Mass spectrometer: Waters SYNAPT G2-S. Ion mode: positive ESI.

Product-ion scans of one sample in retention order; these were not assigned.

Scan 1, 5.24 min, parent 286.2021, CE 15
Dominant [> 30 %]: [122.992,124.901,125.942,126.892,128.019,128.986,141.913,143.138,144.957,148.835,149.907,155.186,157.840,167.040,176.077,181.068,187.019,201.010,209.869,209.875,210.810,211.871,219.170,221.099,221.849,227.887,230.823,242.765,245.001,246.903,271.092,275.044,283.332,284.109,284.257,286.205]

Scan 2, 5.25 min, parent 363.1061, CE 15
Dominant [> 30 %]: [127.056,132.906,144.894,157.116,165.068,178.977,181.018,184.989,189.086,190.042,196.855,198.112,199.853,209.877,216.069,248.826,256.923,269.191,281.947,283.013,283.202,289.837,305.785,306.339,311.797,363.107]
Intermediate [5–30 %]: [129.900,148.921,156.892,166.935,171.082,173.094,298.150,304.896,311.078,329.208]

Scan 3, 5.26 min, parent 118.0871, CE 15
Dominant [> 30 %]: [118.086]

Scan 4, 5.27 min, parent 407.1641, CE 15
Dominant [> 30 %]: [121.029,158.061,164.999,171.047,172.017,197.825,202.058,209.049,224.067,231.102,233.027,233.112,233.117,234.847,237.028,241.072,248.104,249.834,251.093,254.042,254.809,259.996,264.807,296.780,296.810,297.836,298.808,298.956,322.880,327.142,338.767,350.261,368.987,373.801]
Intermediate [5–30 %]: [128.128,231.143]

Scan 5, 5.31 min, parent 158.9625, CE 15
Dominant [> 30 %]: [100.961,129.072,141.072]

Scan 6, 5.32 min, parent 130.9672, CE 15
Dominant [> 30 %]: [116.066]

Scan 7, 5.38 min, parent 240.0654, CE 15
Dominant [> 30 %]: [107.019,108.995,109.032,115.055,123.083,127.957,133.908,133.913,134.914,139.969,140.895,146.989,150.919,151.075,151.924,153.022,154.026,159.082,167.920,171.030,172.861,172.886,174.100,197.939,202.062]
Intermediate [5–30 %]: [114.947,126.968,194.024,204.832]

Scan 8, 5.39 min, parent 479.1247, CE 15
Dominant [> 30 %]: [303.091,479.125]
Intermediate [5–30 %]: [122.039,137.132,153.018,153.023,171.032,190.028,191.072,194.124,196.922,225.056,237.105,247.041,249.042,267.851,290.097,302.869,303.131,303.159,303.702,304.093,305.086,307.078,322.106,329.920,336.714,337.975,348.152,359.017,360.016,360.917,398.095,419.095,419.378,461.147]

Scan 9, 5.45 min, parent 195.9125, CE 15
Dominant [> 30 %]: [113.963,128.062,131.047,141.070,165.070,175.886]
Intermediate [5–30 %]: [156.091]

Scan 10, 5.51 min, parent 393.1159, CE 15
Dominant [> 30 %]: [121.102,149.023,183.079,183.117,189.024,193.868,196.987,203.030,224.940,249.165,314.078]
Intermediate [5–30 %]: [133.103,143.089,157.872,200.952,206.046,212.849,214.879,219.158,223.195,236.918,237.041,239.017,249.852,249.938,263.883,271.866,272.988,280.113,283.013,289.807,307.913,310.208,311.040,339.979,354.078]

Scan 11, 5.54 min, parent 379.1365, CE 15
Dominant [> 30 %]: [128.033,165.955,172.898,175.074,190.967,198.838,199.001,199.023,199.045,204.829,208.062,210.024,233.859,252.978,263.318,280.817,281.932,282.810,291.803,294.975,320.173,323.971]
Intermediate [5–30 %]: [156.095,165.000,170.058,180.033,205.134,208.843,212.176,236.045,239.063,267.733,298.841,299.969,308.098,346.925]

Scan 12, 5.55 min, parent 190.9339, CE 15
Dominant [> 30 %]: [105.072,107.048,120.087,150.938]

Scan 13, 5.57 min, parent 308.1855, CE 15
Dominant [> 30 %]: [209.874,250.901]
Intermediate [5–30 %]: [104.042,123.044,147.039,147.080,165.091,192.871,207.879,210.873,210.881,227.885,228.892,268.915]
Minor [≤ 5 %]: [117.072,119.086,128.065,177.055,184.009,193.876,201.848,207.884,249.114,252.897,256.889,266.193,266.327,275.790,280.740,293.285]

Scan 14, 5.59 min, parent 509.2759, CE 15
Dominant [> 30 %]: [509.276]
Intermediate [5–30 %]: [200.991,295.126,323.114,409.940,451.183,485.137]
Minor [≤ 5 %]: [136.920,178.133,199.109,208.904,212.031,213.022,221.084,236.037,244.933,257.085,277.072,277.920,300.045,326.877,348.984,353.005,380.065,381.159,381.184,392.166,394.945,403.179,414.910,434.841,447.210,449.130,451.758,470.150,477.703]

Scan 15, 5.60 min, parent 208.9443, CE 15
Dominant [> 30 %]: [132.908,149.908,167.918]
Intermediate [5–30 %]: [107.930,119.087,132.904,133.935,150.915,151.039,161.870,164.906,167.922,184.892]

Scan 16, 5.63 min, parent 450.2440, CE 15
Dominant [> 30 %]: [450.243]
Intermediate [5–30 %]: [123.045,161.077,163.079,203.073,274.143,275.161,276.158,276.164,277.175,278.706,413.163]
Minor [≤ 5 %]: [127.134,143.116,157.104,161.128,166.121,192.975,214.032,229.049,233.081,235.072,250.020,273.094,277.165,289.818,302.097,318.308,322.067,333.343,345.155,346.413,354.975,363.058,365.064,414.170]

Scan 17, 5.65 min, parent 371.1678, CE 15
Dominant [> 30 %]: [120.973,162.003,175.865,176.030,189.968,195.137,201.054,217.034,239.064,249.838,250.884,260.039,269.991,283.043,283.081,288.153,323.937,327.052,328.104,356.092,371.172]
Intermediate [5–30 %]: [110.068,141.024,148.084,151.924,153.058,175.853,176.965,188.000,193.093,195.912,209.046,248.827,251.144,261.198,271.841]

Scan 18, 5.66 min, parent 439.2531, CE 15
Dominant [> 30 %]: [151.078,192.028,227.107,241.007,246.127,264.135,272.957,322.789]
Intermediate [5–30 %]: [118.064,130.078,150.066,151.072,170.060,172.076,190.091,191.045,191.052,199.070,202.096,216.021,221.881,229.057,229.123,239.092,260.826,261.831,293.120,297.081,311.132,318.050,328.801,353.227,359.781,363.211,372.859,384.733]

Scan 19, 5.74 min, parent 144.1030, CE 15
Dominant [> 30 %]: [134.211,144.103]
Intermediate [5–30 %]: [105.072,114.531,115.054,135.394]

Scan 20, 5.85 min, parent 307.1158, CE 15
Dominant [> 30 %]: [209.875]
Intermediate [5–30 %]: [107.087,117.072,144.099,147.038,147.988,149.096,159.018,166.081,174.941,186.996,192.877,194.991,206.877,207.878,210.871,210.880,223.964,225.885,227.885,228.895,247.883,250.900,269.917]
Minor [≤ 5 %]: [107.049,121.102,152.068,179.096,182.994,191.864,203.877,204.112,214.127,246.116,248.889,251.904]

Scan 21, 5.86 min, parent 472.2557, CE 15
Dominant [> 30 %]: [354.002,472.259]
Intermediate [5–30 %]: [124.991,131.088,134.095,151.996,159.086,180.058,181.100,209.986,230.125,236.984,251.047,254.116,277.116,279.983,280.004,295.148,296.126,297.169,297.209,305.976,314.681,321.880,324.979,335.988,335.998,337.996,348.760,355.007,359.042,365.328,372.012,377.979,392.218,434.964]

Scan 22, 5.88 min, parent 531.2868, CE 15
Dominant [> 30 %]: [126.065,127.070,137.098,153.001,161.131,224.044,233.116,241.029,256.053,279.024,287.079,291.051,295.126,298.930,303.976,305.120,312.089,329.063,350.395,354.991,355.015,355.202,356.001,357.160,377.181,389.055,396.959,405.987,425.925,437.998,441.960,452.957,453.978,458.074,497.184,517.746]

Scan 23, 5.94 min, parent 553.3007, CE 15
Dominant [> 30 %]: [163.112,329.208,379.243,379.257,553.303]
Intermediate [5–30 %]: [211.086,236.988,242.003,246.890,277.095,277.979,283.091,288.077,307.166,309.108,324.984,357.204,358.215,376.180,377.163,377.195,379.118,380.151,380.259,400.184,420.986,463.255,465.112,473.968,493.672,494.273,503.255,505.299,515.974,531.464,537.226]

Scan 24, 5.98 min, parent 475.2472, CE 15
Dominant [> 30 %]: [117.071,150.985,153.021,176.997,201.051,216.080,246.037,298.112,301.136,303.089,307.979,337.986,355.998,374.007,384.070,460.008,475.245]
Intermediate [5–30 %]: [113.940,142.946,145.065,151.111,164.034,164.923,178.980,212.111,234.993,253.144,279.918,301.110,302.141,332.060,336.787,344.171,382.163,420.099,444.342]

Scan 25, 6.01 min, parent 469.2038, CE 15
Dominant [> 30 %]: [165.091]
Intermediate [5–30 %]: [119.089,137.094,137.098,154.049,166.095,171.994,172.991,198.031,199.120,203.036,217.163,221.012,225.103,226.090,227.063,261.145,267.137,274.109,275.122,285.785,293.170,294.109,295.154,296.126,297.161,297.848,298.059,312.016,398.201,451.293,453.187]
Minor [≤ 5 %]: [153.088,187.042,222.796,225.112]

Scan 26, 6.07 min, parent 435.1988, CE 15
Dominant [> 30 %]: [105.067,109.102,119.019,138.032,138.104,145.067,169.088,172.995,181.056,189.025,196.062,197.134,199.024,201.025,219.096,239.961,241.119,241.297,243.119,244.018,258.123,258.981,259.095,259.165,261.259,269.130,271.094,280.236,283.147,284.942,285.169,289.156,363.044,386.868,395.023,417.148]

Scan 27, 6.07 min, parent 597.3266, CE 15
Dominant [> 30 %]: [110.059,212.037,219.041,257.127,262.011,264.802,267.091,285.989,309.093,310.081,358.804,364.147,367.201,375.722,376.082,396.673,406.227,416.970,421.090,421.256,435.981,449.192,495.435,497.288,515.243,536.186,556.021,558.250,574.404,595.741,597.321,597.333]
Intermediate [5–30 %]: [187.011,290.098,393.092,401.067]

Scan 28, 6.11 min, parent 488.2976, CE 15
Dominant [> 30 %]: [283.205,414.275,488.295]
Intermediate [5–30 %]: [109.981,113.977,135.118,159.029,171.116,175.104,184.101,208.018,227.960,231.173,233.236,234.969,235.100,242.138,250.099,251.182,253.197,284.204,285.219,296.328,297.132,312.158,313.136,332.029,334.278,337.119,339.128,340.124,356.171,408.396,413.891,426.272,472.290]

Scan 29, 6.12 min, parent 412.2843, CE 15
Dominant [> 30 %]: [121.102,123.011,133.102,136.040,145.067,145.104,147.072,147.077,147.120,151.917,158.983,159.119,160.122,161.133,162.875,167.950,180.900,187.111,195.012,200.135,205.909,228.020,235.135,241.069,253.151,254.108,273.095,280.093,281.221,297.092,299.160,317.048,343.025,373.126,374.008,381.185]

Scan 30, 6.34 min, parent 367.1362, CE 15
Dominant [> 30 %]: [203.071]
Intermediate [5–30 %]: [115.054,116.060,121.079,131.052,133.067,133.104,137.061,144.059,147.081,148.007,148.085,149.093,152.110,158.070,161.060,171.041,171.049,176.084,188.050,189.050,200.029,204.074,206.111,230.778,252.182,255.173,288.159,288.164,289.164,290.183]
Minor [≤ 5 %]: [160.056,173.060,289.205,326.104,340.241]

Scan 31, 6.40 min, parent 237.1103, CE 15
Dominant [> 30 %]: [105.072,121.069,132.092,138.070,149.912,151.076,161.061,169.085,169.924,186.969,227.078]
Intermediate [5–30 %]: [109.063,110.072,123.047,132.904,138.065,138.890,139.076,149.098,151.922,154.065,155.003,155.063,155.077,155.948,156.892,164.047,165.069,169.091,179.065,182.111,183.065,194.087,195.119,200.110,219.147]

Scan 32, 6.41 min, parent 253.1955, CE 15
Dominant [> 30 %]: [102.046,107.087,109.068,117.002,121.103,124.010,126.953,129.069,129.077,131.090,133.068,133.100,135.081,141.070,144.100,147.031,147.117,150.016,151.077,151.113,153.021,153.071,154.074,159.083,162.114,166.031,172.077,174.989,179.047,183.050,183.118,191.039,195.081,198.077,207.083,207.123]

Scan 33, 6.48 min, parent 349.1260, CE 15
Dominant [> 30 %]: [107.049,107.086,114.068,123.078,126.975,129.069,129.079,131.085,143.086,147.115,151.080,156.077,162.130,163.000,165.091,167.085,180.017,193.096,196.987,207.117,221.132,227.020,231.097,235.065,237.129,242.031,249.021,251.120,253.193,257.152,269.192,274.116,309.104,309.304,314.215,347.268]

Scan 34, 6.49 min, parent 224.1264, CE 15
Dominant [> 30 %]: [109.028,121.104,128.061,142.078,144.058,151.056,155.085,160.920,167.069,181.068,182.055,183.120,186.107,195.080]
Intermediate [5–30 %]: [102.935,110.974,110.980,124.032,140.973,151.073,163.078,164.107,165.068,168.083,193.109,208.121]

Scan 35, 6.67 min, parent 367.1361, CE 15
Dominant [> 30 %]: [109.100,115.056,123.118,131.088,132.058,133.018,136.084,140.013,146.090,147.982,157.103,157.916,158.103,159.117,160.124,162.987,172.979,173.996,182.115,190.065,198.998,203.071,213.124,215.109,227.074,228.011,238.856,244.061,247.099,252.190,263.081,306.254,311.826,312.212,329.721,343.913]

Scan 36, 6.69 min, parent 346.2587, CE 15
Dominant [> 30 %]: [107.083,119.087,122.104,128.063,145.051,149.924,158.063,159.115,159.119,161.094,179.038,181.021,185.098,185.130,201.125,203.110,209.081,211.146,213.002,219.107,220.113,222.088,223.100,225.163,232.798,233.254,237.946,243.954,251.097,277.149,303.168,304.205,320.140,330.772,331.192,332.197]

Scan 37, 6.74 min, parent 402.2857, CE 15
Dominant [> 30 %]: [402.283]
Intermediate [5–30 %]: [107.087,112.114,119.084,129.069,136.093,144.103,145.104,148.989,152.988,153.088,154.907,163.149,165.055,170.992,185.042,189.167,189.854,210.036,217.119,218.022,223.011,230.037,242.997,247.040,253.197,274.094,277.773,300.830,317.124,322.813,325.201,327.064,351.188,361.103,365.147]

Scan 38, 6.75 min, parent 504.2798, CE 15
Dominant [> 30 %]: [329.171]
Intermediate [5–30 %]: [330.173,504.277]
Minor [≤ 5 %]: [281.177,330.182,331.187,331.696,343.672,344.004,357.943,394.383,468.164,488.210]

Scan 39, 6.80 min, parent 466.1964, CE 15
Dominant [> 30 %]: [117.071,123.973,124.995,140.983,141.000,155.088,157.034,157.105,165.072,168.087,171.912,183.093,187.154,189.164,227.916,238.088,238.106,256.175,271.202,275.131,290.150,291.150,291.178,292.044,293.146,297.130,319.907,329.896,333.149,354.090,363.179,371.262,383.302,408.186,426.180,426.815]

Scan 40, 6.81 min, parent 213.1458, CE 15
Dominant [> 30 %]: [110.976,117.071,120.949,131.084,142.082,144.059,145.101,146.104,147.080,150.965,155.086,157.099,173.110,173.131,176.021,184.078,211.040]
Intermediate [5–30 %]: [107.085,132.069,151.076,153.073,186.111]
